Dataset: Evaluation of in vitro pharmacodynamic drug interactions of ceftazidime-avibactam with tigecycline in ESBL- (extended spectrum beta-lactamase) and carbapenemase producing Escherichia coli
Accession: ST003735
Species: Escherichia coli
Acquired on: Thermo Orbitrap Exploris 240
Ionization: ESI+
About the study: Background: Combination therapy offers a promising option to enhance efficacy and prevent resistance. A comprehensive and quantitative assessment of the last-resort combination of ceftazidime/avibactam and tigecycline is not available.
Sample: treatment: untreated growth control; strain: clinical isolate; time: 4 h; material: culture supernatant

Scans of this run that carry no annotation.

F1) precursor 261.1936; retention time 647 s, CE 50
strong (>30%): 84.0806 85.0839
medium (5-30%): 244.1734
weak (<5%): 56.0494 129.1022 130.1059 147.1127 148.1166

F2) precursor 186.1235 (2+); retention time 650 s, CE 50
strong (>30%): 70.0650
medium (5-30%): 72.0807 175.1190 274.1872
weak (<5%): 60.0555 116.0705 158.0920 228.4267

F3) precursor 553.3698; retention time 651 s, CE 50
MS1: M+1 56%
strong (>30%): 70.0651 89.9517 119.3531 228.4030 228.4281 341.3408

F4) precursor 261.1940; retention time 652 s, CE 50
strong (>30%): 84.0807 85.0839
weak (<5%): 56.0494 129.1021 130.1059 244.1729

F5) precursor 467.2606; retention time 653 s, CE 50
strong (>30%): 58.0651 61.9414 70.0651 84.0807 95.0607 110.0718

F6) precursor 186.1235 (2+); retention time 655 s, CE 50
strong (>30%): 70.0650
medium (5-30%): 72.0806 175.1188 228.4246 274.1870
weak (<5%): 60.0556 116.0707 158.0934

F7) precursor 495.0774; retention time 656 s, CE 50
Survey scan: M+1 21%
strong (>30%): 84.0447 148.0616 201.8654 226.0703 240.0199 258.0291

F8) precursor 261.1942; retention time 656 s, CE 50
strong (>30%): 84.0806 85.0839
weak (<5%): 56.0493 129.1020 130.1057 147.1125 244.1732

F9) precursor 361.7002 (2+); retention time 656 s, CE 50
strong (>30%): 84.0808 228.4222
medium (5-30%): 86.0963 87.7894 115.5538 127.0861 129.1025 130.0863 141.1016 147.1127 187.1441 268.1366 470.9469 625.3497

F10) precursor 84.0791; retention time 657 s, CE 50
strong (>30%): 56.0494
medium (5-30%): 41.0385 84.0807

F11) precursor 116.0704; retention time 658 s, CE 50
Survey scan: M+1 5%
strong (>30%): 70.0650
medium (5-30%): 116.0704

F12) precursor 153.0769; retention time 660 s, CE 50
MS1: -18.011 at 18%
strong (>30%): 88.0576
medium (5-30%): 59.0595 106.0686 135.0663

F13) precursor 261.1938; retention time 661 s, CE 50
strong (>30%): 84.0806 85.0839
weak (<5%): 56.0493 86.0962 129.1021 130.1058 147.1127 244.1734

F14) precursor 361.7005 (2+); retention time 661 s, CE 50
strong (>30%): 84.0806 129.1021 187.1441
medium (5-30%): 86.0965 127.0864 130.0860 131.1323 141.1027 147.1130 158.4647 194.7695 228.4052 480.6494 554.3043 625.3442 668.6486 670.4671

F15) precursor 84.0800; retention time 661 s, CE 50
strong (>30%): 56.0494 84.0806
medium (5-30%): 41.0385

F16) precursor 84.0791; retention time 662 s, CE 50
strong (>30%): 56.0494 84.0807
medium (5-30%): 41.0385

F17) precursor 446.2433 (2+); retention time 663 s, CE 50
strong (>30%): 127.0862 129.1020 130.0862 141.1023 143.0820 147.1126 155.0814 171.0765 228.4029 228.4352 244.1645 554.3013 625.3421
medium (5-30%): 96.0809 104.0532 120.8763 130.0686 169.0979 203.4413 226.1554 245.1659 255.1459 446.2484 497.2784 722.3943 779.4254

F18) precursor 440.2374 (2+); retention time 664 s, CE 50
strong (>30%): 110.0713 127.0866 155.0819 156.0766 228.4173 612.3144
medium (5-30%): 114.6155 131.6378 143.0818 171.0757 205.7815 279.7247 290.1627 383.9016 394.0659 399.9008 430.0087 613.3166 725.3954

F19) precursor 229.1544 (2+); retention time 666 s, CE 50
strong (>30%): 70.0650
weak (<5%): 229.1543

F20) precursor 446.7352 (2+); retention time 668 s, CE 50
strong (>30%): 127.0866 129.1020 141.1024 143.0814 147.1127 171.0765 228.4177 244.1654 554.3055 625.3402 779.4147
medium (5-30%): 104.0525 115.0866 130.0687 130.0860 155.0812 158.0926 169.0975 175.0899 212.1400 226.1192 226.1544 255.1451 315.2010 361.7011 497.2834 626.3405 722.3948

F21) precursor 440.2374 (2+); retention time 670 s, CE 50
strong (>30%): 110.0715 228.4088
medium (5-30%): 95.1083 127.0871 143.0814 156.0770 158.5037 171.0769 228.4395 509.0194 556.2863 725.4013

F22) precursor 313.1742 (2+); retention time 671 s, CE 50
strong (>30%): 70.0650 228.4174
medium (5-30%): 86.0963 124.4831 127.0864 141.1427 155.0810 221.1406 249.1459 300.2736 400.2318
weak (<5%): 90.4837 159.2385

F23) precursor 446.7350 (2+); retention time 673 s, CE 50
strong (>30%): 127.0865 129.1020 130.0867 141.1023 143.0813 147.1131 155.0817 171.0764 228.4264 244.1658 312.1660 361.6997 497.2848 554.3011 625.3441 722.3955 779.4106
medium (5-30%): 104.0533 115.0864 140.0814 144.0515 169.0963 255.1463 268.1299 437.2469 439.7502 555.3090 854.2205

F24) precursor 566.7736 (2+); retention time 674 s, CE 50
strong (>30%): 228.3975 228.4298
medium (5-30%): 150.4425 171.0780 309.8624 370.9556

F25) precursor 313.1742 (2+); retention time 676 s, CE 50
strong (>30%): 70.0650
medium (5-30%): 127.0866 141.1023 228.4179 249.1452 329.1938 400.2296
weak (<5%): 71.0685 86.0965 88.0216 101.0709 175.1188 255.1456

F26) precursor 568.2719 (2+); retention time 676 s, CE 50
strong (>30%): 127.0866 155.0816 228.3931 228.4409 244.1297 414.1975
medium (5-30%): 138.7227 147.0771 228.3436 301.5090 484.3959 501.6512 506.0018 511.2599

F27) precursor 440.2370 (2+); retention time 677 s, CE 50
strong (>30%): 127.0864 228.4035 228.4344 725.3956
medium (5-30%): 97.4200 99.6709 171.0772 236.9342 239.6576 246.4255 287.1210 341.2209 589.4113

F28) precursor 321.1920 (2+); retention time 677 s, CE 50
strong (>30%): 70.0651 84.0806 110.0712
medium (5-30%): 84.9525 88.3545 120.0808 129.2465 166.0621 228.4243 233.1395 263.1407

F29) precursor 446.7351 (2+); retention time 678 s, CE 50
strong (>30%): 228.4276
medium (5-30%): 93.9497 101.3888 115.0868 127.0868 129.1019 141.1024 143.0814 155.0818 169.0968 171.0765 182.4445 228.3958 255.1434 542.3124 554.3058 569.2520 625.3401 722.3975 779.4078

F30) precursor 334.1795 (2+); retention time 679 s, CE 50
strong (>30%): 86.0600 228.4301
medium (5-30%): 71.0685 72.0810 127.0866 141.1020 143.0812 155.0816 171.0762 175.1193 228.3975 255.1457 312.1671 329.1938 400.2324 401.2359 497.2878 554.3042
weak (<5%): 95.7190 100.9462 102.2285 152.0827 169.0975

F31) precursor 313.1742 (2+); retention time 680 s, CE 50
strong (>30%): 70.0650
medium (5-30%): 127.0862 228.4175 255.1450 400.2279
weak (<5%): 175.1181 329.1942

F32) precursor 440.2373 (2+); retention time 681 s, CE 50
strong (>30%): 127.0866 228.4058 228.4380 725.3861
medium (5-30%): 106.1621 143.0822 155.0809 167.9840 171.0769 206.1494 267.0685 272.3378 291.7199 381.4668 391.2478 570.1306 612.3476 726.3932

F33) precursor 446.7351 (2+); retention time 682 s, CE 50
strong (>30%): 127.0871 141.1021 155.0818 169.0969 171.0768 228.3996 228.4312 554.3054 625.3436
medium (5-30%): 129.1021 138.4255 143.0811 226.1181 292.9068 312.1640 497.2871 643.1399 722.4007 779.4218

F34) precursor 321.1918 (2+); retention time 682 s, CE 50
strong (>30%): 70.0650 84.0807 110.0712
medium (5-30%): 79.6806 82.6789 84.9427 95.0613 120.0809 131.2257 166.0624 228.4032 240.8026 251.1507

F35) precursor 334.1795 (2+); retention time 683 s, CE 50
strong (>30%): 86.0599 228.4111
medium (5-30%): 72.0810 82.2714 84.0808 127.0868 130.8232 132.2949 141.1026 143.0814 155.0808 312.1647 329.1950 400.2297 497.2804 504.5675 554.3045 622.2819

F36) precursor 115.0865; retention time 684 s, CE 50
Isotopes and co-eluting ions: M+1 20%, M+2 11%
strong (>30%): 70.0650
medium (5-30%): 115.0867

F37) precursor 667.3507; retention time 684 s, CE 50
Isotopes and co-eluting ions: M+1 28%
strong (>30%): 86.0601 127.0867 667.3486
medium (5-30%): 140.0805 143.0816 155.0824 164.9642 171.0776

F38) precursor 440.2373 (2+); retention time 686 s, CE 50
strong (>30%): 127.0865 228.4088 725.3934
medium (5-30%): 104.9862 110.0714 143.0816 146.5298 155.0811 164.0988 171.0760 204.3591 228.4396 332.9225 493.2546

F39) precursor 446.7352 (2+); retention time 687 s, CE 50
strong (>30%): 228.4280
medium (5-30%): 127.0870 128.7512 129.1024 152.6527 155.0818 171.0765 198.8556 228.3962 476.2514 554.3038 830.7440

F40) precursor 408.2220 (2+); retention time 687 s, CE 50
strong (>30%): 86.0602 228.4109
medium (5-30%): 112.0872 193.0300 211.3026 455.2826 500.1632 544.3362

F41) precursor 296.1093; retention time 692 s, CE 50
strong (>30%): 84.0807
medium (5-30%): 228.4173
weak (<5%): 129.1022

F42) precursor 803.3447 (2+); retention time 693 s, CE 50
strong (>30%): 228.4180 228.4718
medium (5-30%): 171.0768 228.3676 228.5172 462.8022

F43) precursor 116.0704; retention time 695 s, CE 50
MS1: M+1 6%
strong (>30%): 70.0650
medium (5-30%): 116.0705

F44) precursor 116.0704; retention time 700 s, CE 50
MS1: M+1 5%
strong (>30%): 70.0650
medium (5-30%): 116.0705

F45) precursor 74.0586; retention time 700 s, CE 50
strong (>30%): 56.0494 57.0334 74.0599
weak (<5%): 51.5373 61.8981 68.7074

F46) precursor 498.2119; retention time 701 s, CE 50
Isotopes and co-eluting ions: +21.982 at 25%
strong (>30%): 70.0651
medium (5-30%): 71.0686 141.1021 312.1664

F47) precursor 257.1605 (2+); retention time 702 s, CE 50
strong (>30%): 70.0650 84.0806 98.0964 228.4173
medium (5-30%): 60.0555 67.0541 86.0963 97.0398 98.0601 111.0920 112.0764 112.0865 113.0341 115.0865 126.0546 129.1025 139.0865 167.0818 175.1192 192.1054 200.6190 209.0933 223.8127 288.2042
weak (<5%): 97.5343 110.0717 183.1008 266.3585

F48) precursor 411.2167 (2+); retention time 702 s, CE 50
strong (>30%): 127.0865 228.4174
medium (5-30%): 86.0600 142.2170 155.0820 239.5733 400.2357 481.2638 667.3596

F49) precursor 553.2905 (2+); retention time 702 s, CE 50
strong (>30%): 129.1022 228.4048 228.4354 667.3514 764.4021 821.4236
medium (5-30%): 123.2049 127.0867 129.1487 171.0760 237.1004 312.1670 469.5397 562.5191 822.4387

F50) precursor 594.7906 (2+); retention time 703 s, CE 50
strong (>30%): 228.4017 228.4344
medium (5-30%): 247.0025 572.7888 577.2288

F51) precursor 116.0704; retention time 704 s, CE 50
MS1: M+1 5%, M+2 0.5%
strong (>30%): 70.0650
medium (5-30%): 116.0705
